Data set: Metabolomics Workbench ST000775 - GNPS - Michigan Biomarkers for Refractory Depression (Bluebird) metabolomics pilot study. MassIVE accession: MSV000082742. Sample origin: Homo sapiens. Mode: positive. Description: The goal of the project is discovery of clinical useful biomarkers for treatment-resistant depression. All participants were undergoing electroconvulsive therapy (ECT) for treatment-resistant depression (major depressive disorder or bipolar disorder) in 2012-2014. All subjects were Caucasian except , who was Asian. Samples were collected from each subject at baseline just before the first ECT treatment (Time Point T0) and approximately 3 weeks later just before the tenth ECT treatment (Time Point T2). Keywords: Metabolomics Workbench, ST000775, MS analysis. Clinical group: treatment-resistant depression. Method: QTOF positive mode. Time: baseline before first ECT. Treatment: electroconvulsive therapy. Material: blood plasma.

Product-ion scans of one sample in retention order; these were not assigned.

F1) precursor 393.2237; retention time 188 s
149.0230 <12>, 150.0224 <2>, 209.1326 <3>, 218.1262 <3>
302.1868 <5>, 375.3250 <6>, 376.2611 <100>, 376.3011 <3>
393.2274 <5>

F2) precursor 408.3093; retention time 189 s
81.0185 <12>, 133.0818 <11>, 149.0250 <48>, 195.1231 <44>
206.1580 <18>, 221.1744 <41>, 250.1743 <99>, 266.1694 <10>
266.1788 <27>, 309.0492 <11>, 373.3044 <12>, 391.2886 <13>
391.3400 <54>, 408.3033 <100>

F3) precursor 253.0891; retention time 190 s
59.0629 <40>, 88.9377 <3>, 114.9528 <3>, 116.9683 <61>
134.9782 <6>, 152.9878 <3>, 195.0365 <100>, 253.0887 <12>

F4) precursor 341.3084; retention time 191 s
59.0619 <100>, 98.9763 <4>, 152.0629 <32>, 160.9912 <9>
165.0723 <14>, 229.0480 <39>, 236.9398 <6>, 240.0183 <23>
247.0583 <6>, 252.2462 <23>, 265.0696 <24>, 295.3017 <25>
323.1881 <13>

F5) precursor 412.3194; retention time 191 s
89.0613 <9>, 100.1137 <11>, 107.0693 <12>, 217.0138 <14>
218.0193 <15>, 218.0289 <4>, 232.9816 <24>, 250.9948 <7>
275.2550 <100>, 293.0017 <30>, 311.0198 <6>, 352.0415 <7>
395.2907 <21>, 412.3141 <50>

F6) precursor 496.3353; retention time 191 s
86.0932 <2>, 89.0616 <7>, 104.1096 <9>, 125.0028 <3>
133.0844 <10>, 184.0752 <31>, 283.1734 <43>, 443.3965 <3>
461.3721 <17>, 461.4076 <4>, 478.3701 <6>, 479.3928 <33>
496.3398 <100>

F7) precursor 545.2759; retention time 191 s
91.0551 <62>, 152.9790 <75>, 183.0425 <53>, 195.0454 <36>
229.0031 <73>, 240.0713 <13>, 240.0878 <77>, 272.0607 <53>
351.1918 <21>, 379.0976 <61>, 435.1555 <94>, 435.1747 <100>
441.2054 <18>, 545.2747 <80>

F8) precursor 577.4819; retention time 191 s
59.0639 <6>, 195.0383 <20>, 405.3524 <7>, 405.3772 <7>
425.3455 <6>, 435.3627 <8>, 449.3678 <8>, 480.4117 <6>
517.2479 <26>, 517.3630 <26>, 541.4382 <4>, 559.4692 <88>
559.4911 <11>, 577.4756 <100>

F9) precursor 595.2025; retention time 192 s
59.0622 <15>, 279.2394 <17>, 401.1817 <23>, 401.2048 <25>
406.3906 <25>, 542.4609 <15>, 559.4670 <34>, 560.4476 <23>
560.4731 <100>, 578.4488 <22>, 578.4800 <18>, 578.4965 <38>
578.5446 <12>, 595.1963 <45>

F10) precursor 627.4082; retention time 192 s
165.0938 <3>, 166.0888 <6>, 219.1734 <100>, 432.4004 <6>
434.3959 <10>, 583.1108 <4>, 592.4690 <5>, 610.3858 <5>
610.4547 <3>, 616.1744 <13>, 627.4152 <49>

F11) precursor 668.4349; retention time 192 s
59.0636 <17>, 195.0326 <5>, 630.1664 <9>, 633.3875 <19>
668.4271 <100>

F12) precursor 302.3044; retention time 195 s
67.0566 <4>, 71.0888 <11>, 195.0830 <11>, 267.2284 <13>
285.2490 <9>, 285.2686 <35>, 302.3034 <100>

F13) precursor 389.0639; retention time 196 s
116.9674 <33>, 134.9792 <5>, 195.0356 <100>, 329.2428 <21>
371.0539 <21>, 389.0626 <8>

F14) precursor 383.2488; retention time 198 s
323.2242 <100>, 324.2286 <4>, 341.2353 <12>

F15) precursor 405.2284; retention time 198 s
59.0629 <38>, 69.0708 <11>, 81.0717 <15>, 116.9708 <11>
195.0374 <59>, 227.1542 <5>, 323.2319 <100>, 345.2198 <71>
345.2362 <43>, 363.2305 <51>, 370.2977 <19>

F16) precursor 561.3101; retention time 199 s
217.0183 <100>, 367.2823 <13>, 561.3068 <18>

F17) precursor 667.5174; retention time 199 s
88.0778 <1>, 309.2103 <21>, 323.2266 <44>, 323.2656 <1>
327.2199 <4>, 341.2335 <10>, 383.2495 <9>, 473.3636 <4>
607.4958 <47>, 665.3755 <2>, 667.5119 <100>

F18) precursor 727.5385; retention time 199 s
309.2108 <13>, 323.2234 <16>, 341.2343 <3>, 383.2482 <9>
443.2647 <21>, 607.4886 <20>, 667.5160 <100>, 727.5339 <7>

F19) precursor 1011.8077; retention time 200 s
309.2080 <3>, 667.5125 <100>, 668.5238 <3>, 727.5459 <12>
951.7336 <2>, 951.8020 <4>, 1011.7979 <93>

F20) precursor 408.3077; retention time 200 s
81.0202 <15>, 94.0259 <9>, 149.0235 <10>, 164.1028 <11>
178.1215 <10>, 192.1361 <7>, 195.1222 <10>, 206.1500 <9>
221.1744 <84>, 248.1617 <7>, 250.1768 <100>, 266.1741 <26>
362.3031 <25>, 408.3097 <53>

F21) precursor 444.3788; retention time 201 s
59.0629 <82>, 100.1122 <3>, 309.2050 <3>, 310.2139 <6>
323.2234 <8>, 324.2277 <35>, 328.2230 <2>, 342.2412 <5>
367.2582 <2>, 381.3709 <2>, 384.2489 <9>, 409.3729 <3>
444.3783 <100>

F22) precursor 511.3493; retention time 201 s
59.0628 <17>, 184.0729 <3>, 195.0337 <7>, 217.0178 <4>
317.2119 <3>, 390.9537 <6>, 390.9793 <19>, 408.9789 <3>
451.0023 <12>, 451.2464 <8>, 455.1469 <4>, 476.3990 <3>
494.4125 <2>, 511.3479 <100>

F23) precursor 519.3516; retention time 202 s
195.0371 <17>, 206.0662 <5>, 235.0775 <6>, 325.2906 <11>
326.2831 <16>, 326.3019 <6>, 327.2223 <5>, 398.9648 <5>
416.3611 <6>, 461.2817 <16>, 461.3457 <17>, 484.3812 <6>
501.4543 <6>, 519.3535 <100>

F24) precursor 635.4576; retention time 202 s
59.0627 <8>, 195.0357 <4>, 250.9959 <3>, 293.0131 <2>
329.2452 <10>, 355.2142 <15>, 373.2198 <4>, 441.2830 <3>
441.3301 <3>, 517.2538 <18>, 575.2092 <3>, 575.3014 <6>
618.1942 <4>, 635.4618 <100>

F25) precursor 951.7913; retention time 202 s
309.2082 <9>, 323.2128 <10>, 607.4786 <14>, 607.4975 <27>
667.4675 <3>, 667.5189 <100>, 757.5079 <4>, 891.5821 <4>
891.7645 <4>, 951.7909 <16>

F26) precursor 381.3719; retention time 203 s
172.9451 <26>, 195.0351 <28>, 216.9250 <33>, 238.9988 <78>
239.0102 <31>, 260.9596 <32>, 278.9602 <30>, 291.1392 <23>
320.9962 <24>, 321.0059 <100>, 321.2195 <32>, 338.9623 <33>
363.3816 <26>, 381.3708 <39>

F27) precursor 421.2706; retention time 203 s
59.0620 <6>, 79.0558 <4>, 88.0778 <7>, 112.9996 <25>
149.0281 <7>, 169.0278 <83>, 195.0354 <3>, 198.9548 <9>
228.1371 <9>, 257.0021 <26>, 300.9999 <8>, 338.9688 <39>
403.3534 <9>, 421.2729 <100>

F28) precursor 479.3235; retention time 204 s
59.0623 <45>, 112.0763 <3>, 116.9672 <2>, 140.0729 <7>
164.0684 <11>, 195.0347 <15>, 314.9814 <5>, 443.3442 <4>
443.3736 <7>, 461.3737 <21>, 461.3951 <10>, 461.4115 <3>
473.2914 <8>, 479.3205 <100>

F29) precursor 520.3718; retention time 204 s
100.1121 <100>, 184.0740 <16>, 195.0314 <5>, 355.2574 <20>
460.1749 <10>, 462.2799 <5>, 503.3081 <40>, 503.4172 <82>

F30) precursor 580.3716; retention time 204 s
116.9679 <8>, 134.9747 <4>, 195.0357 <100>, 544.4788 <2>
562.4942 <2>
